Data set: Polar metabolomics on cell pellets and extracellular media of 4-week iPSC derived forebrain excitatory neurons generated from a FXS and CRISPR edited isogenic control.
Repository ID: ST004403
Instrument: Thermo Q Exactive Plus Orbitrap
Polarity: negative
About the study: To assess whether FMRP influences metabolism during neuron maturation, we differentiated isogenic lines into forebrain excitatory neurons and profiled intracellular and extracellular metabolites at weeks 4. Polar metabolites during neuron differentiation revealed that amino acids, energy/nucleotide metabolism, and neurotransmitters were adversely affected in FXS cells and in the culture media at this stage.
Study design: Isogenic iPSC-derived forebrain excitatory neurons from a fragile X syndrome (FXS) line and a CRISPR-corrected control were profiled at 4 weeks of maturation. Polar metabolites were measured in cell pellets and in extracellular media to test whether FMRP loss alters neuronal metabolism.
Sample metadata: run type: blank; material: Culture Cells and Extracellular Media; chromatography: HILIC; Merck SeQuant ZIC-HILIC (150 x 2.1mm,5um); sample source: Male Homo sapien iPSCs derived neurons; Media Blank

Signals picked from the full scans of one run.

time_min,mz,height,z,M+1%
14.76,131.035,7.0e6,1,7
14.76,91.029,6.8e6,1,6
14.76,148.051,6.5e6,1,8
14.76,134.035,6.1e6,1,8
14.76,136.051,5.5e6,1,7
14.76,92.024,5.1e6,1,5
14.76,163.062,4.7e6,1,6
14.76,118.040,4.4e6,1,7
14.76,82.028,4.2e6,-,-
14.76,120.056,4.1e6,1,10
14.76,107.024,3.8e6,-,-
14.76,93.008,3.5e6,1,4
14.76,121.051,3.5e6,1,8
14.76,121.040,3.4e6,1,5
14.76,108.019,3.4e6,-,-
14.76,175.062,3.3e6,1,8
14.76,105.045,3.3e6,1,8
14.76,124.051,3.2e6,-,-
14.76,90.008,3.1e6,1,6
14.76,95.024,3.1e6,-,-
14.76,110.035,2.8e6,-,-
14.76,99.019,2.5e6,-,-
14.76,149.046,2.5e6,-,-
14.76,82.040,2.5e6,-,-
14.76,147.067,2.5e6,-,-
14.76,189.078,2.4e6,1,10
14.76,98.023,2.4e6,-,-
14.76,123.055,2.4e6,1,8
14.76,125.035,2.3e6,-,-
14.76,81.044,2.3e6,-,-
14.76,137.035,2.3e6,-,-
14.76,146.035,2.2e6,-,-
14.76,161.046,2.1e6,1,11
14.76,186.078,2.0e6,1,8
14.76,173.046,2.0e6,1,10
14.76,111.019,2.0e6,-,-
14.76,94.003,1.9e6,-,-
14.76,116.024,1.9e6,-,-
14.76,172.062,1.9e6,-,-
14.76,152.046,1.8e6,-,-
14.76,86.023,1.7e6,-,-
14.76,97.039,1.7e6,-,-
14.76,117.020,1.6e6,-,-
14.76,166.061,1.6e6,-,-
14.76,144.056,1.5e6,-,-
14.76,138.030,1.4e6,-,-
14.76,178.061,1.3e6,-,-
14.76,146.071,1.3e6,-,-
14.76,139.050,1.3e6,-,-
14.76,147.030,1.3e6,-,-
14.76,96.008,1.3e6,-,-
14.76,120.019,1.3e6,-,-
14.76,140.046,1.3e6,-,-
14.76,138.066,1.3e6,-,-
14.79,130.086,4.0e6,-,-
14.86,106.040,2.1e7,-,-
15.12,107.035,1.2e7,1,5
15.12,83.024,7.7e6,1,3
15.12,145.051,6.2e6,-,-
15.12,132.056,5.1e6,-,-
15.12,122.035,5.0e6,1,5
15.12,131.035,4.7e6,1,6
15.12,148.051,4.2e6,1,8
15.12,134.035,3.8e6,1,6
15.12,136.051,3.7e6,1,5
15.12,92.024,3.1e6,-,-
15.12,163.062,3.0e6,-,-
15.12,107.024,2.8e6,-,-
15.12,118.040,2.6e6,1,5
15.12,120.056,2.6e6,1,7
15.12,93.008,2.5e6,-,-
15.12,157.051,2.5e6,1,6
15.12,90.008,2.4e6,-,-
15.12,133.051,2.4e6,1,7
15.12,105.045,2.4e6,-,-
15.12,130.040,2.3e6,1,9
15.12,108.019,2.3e6,-,-
15.12,121.051,2.2e6,-,-
15.12,175.062,2.2e6,-,-
15.12,159.067,2.0e6,1,9
15.12,171.067,2.0e6,1,11
15.12,150.066,2.0e6,-,-
15.12,124.051,1.9e6,-,-
15.12,160.051,1.6e6,-,-
15.12,162.066,1.6e6,1,8
15.12,110.035,1.6e6,-,-
15.12,189.078,1.6e6,-,-
15.12,149.046,1.6e6,-,-
15.12,125.035,1.6e6,-,-
15.12,187.062,1.6e6,-,-
15.12,147.067,1.6e6,-,-
15.12,94.003,1.5e6,-,-
15.12,119.024,1.5e6,-,-
15.12,137.035,1.5e6,-,-
15.12,186.078,1.4e6,-,-
15.12,146.035,1.4e6,-,-
15.12,173.046,1.4e6,-,-
15.12,111.019,1.4e6,-,-
15.12,161.046,1.4e6,-,-
15.12,172.062,1.3e6,-,-
15.12,202.073,1.3e6,-,-
15.12,116.024,1.2e6,-,-
15.12,164.046,1.2e6,-,-
15.15,94.979,5.1e6,-,-
15.73,106.040,8.5e6,-,-
15.78,83.024,5.9e6,-,-
15.87,106.040,1.5e7,-,-
16.12,106.040,1.8e7,-,-
16.12,136.051,2.3e6,-,-
16.31,194.905,2.2e6,-,-
16.38,107.035,1.2e7,1,5
16.38,109.040,8.6e6,1,5
16.38,83.024,6.6e6,1,3
16.38,145.051,5.8e6,1,8
16.38,132.056,5.3e6,1,8
16.38,122.035,5.0e6,-,-
16.38,131.035,4.6e6,-,-
16.38,91.029,4.4e6,1,6
16.38,148.051,4.4e6,-,-
16.38,134.035,3.9e6,-,-
16.38,136.051,3.7e6,1,5
16.38,92.024,3.1e6,-,-
16.38,163.062,2.8e6,-,-
16.38,118.040,2.8e6,1,7
16.38,107.024,2.7e6,-,-
16.38,90.008,2.6e6,-,-
16.38,120.056,2.5e6,1,6
16.38,157.051,2.4e6,-,-
16.38,105.045,2.4e6,-,-
16.38,121.051,2.3e6,-,-
16.38,130.040,2.3e6,-,-
16.38,121.040,2.3e6,1,6
16.38,175.062,2.3e6,1,9
16.38,93.008,2.2e6,-,-
16.38,133.051,2.2e6,1,7
16.38,108.019,2.1e6,-,-
16.38,159.067,2.1e6,-,-
16.38,171.067,2.1e6,-,-
16.38,124.051,2.0e6,-,-
16.38,95.024,1.8e6,-,-
16.38,150.066,1.8e6,-,-
16.38,110.035,1.7e6,-,-
16.38,149.046,1.6e6,-,-
16.38,160.051,1.6e6,-,-
16.38,162.066,1.6e6,-,-
16.38,119.024,1.6e6,-,-
16.38,147.067,1.6e6,-,-
16.38,189.078,1.5e6,-,-
16.38,187.062,1.5e6,-,-
16.38,125.035,1.5e6,-,-
16.38,137.035,1.5e6,-,-
16.38,161.046,1.4e6,-,-
16.38,99.019,1.4e6,-,-
16.38,146.035,1.4e6,-,-
16.38,133.040,1.3e6,-,-
16.38,164.046,1.3e6,-,-
16.38,173.046,1.3e6,1,8
16.38,202.073,1.3e6,-,-
16.38,172.062,1.3e6,-,-
16.38,186.078,1.3e6,-,-
16.38,116.024,1.3e6,-,-
